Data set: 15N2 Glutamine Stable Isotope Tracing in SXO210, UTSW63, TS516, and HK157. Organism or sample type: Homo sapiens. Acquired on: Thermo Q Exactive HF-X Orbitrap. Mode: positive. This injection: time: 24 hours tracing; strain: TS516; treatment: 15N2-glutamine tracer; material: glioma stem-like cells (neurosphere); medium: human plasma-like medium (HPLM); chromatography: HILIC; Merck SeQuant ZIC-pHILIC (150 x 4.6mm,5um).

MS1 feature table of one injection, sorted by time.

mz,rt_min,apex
248.065,4.53,4.6e4
365.206,4.53,3.2e4
94.065,4.53,2.6e4
244.190,4.53,2.3e4
234.161,4.55,1.2e5
319.123,4.55,1.2e5
254.136,4.55,7.1e4
144.101,4.55,6.1e4
153.091,4.55,4.6e4
240.206,4.55,3.2e4
77.627,4.55,2.4e4
77.571,4.55,2.1e4
188.127,4.57,2.1e5
226.083,4.57,1.7e5
142.122,4.57,1.4e5
193.001,4.57,1.1e5
234.158,4.57,8.6e4
233.151,4.57,8.1e4
190.107,4.57,5.0e4
181.993,4.57,4.9e4
237.115,4.57,4.3e4
300.859,4.57,3.7e4
232.159,4.59,2.3e5
232.219,4.59,2.0e5
173.080,4.59,1.3e5
124.112,4.59,6.9e4
249.106,4.59,4.9e4
232.165,4.59,4.6e4
105.070,4.59,4.4e4
125.096,4.59,3.4e4
118.065,4.59,3.3e4
348.905,4.59,2.6e4
364.879,4.59,2.4e4
154.020,4.61,5.9e4
132.065,4.61,5.8e4
187.126,4.61,5.6e4
275.109,4.61,2.9e4
172.975,4.61,2.3e4
112.086,4.63,1.4e5
172.119,4.63,1.2e5
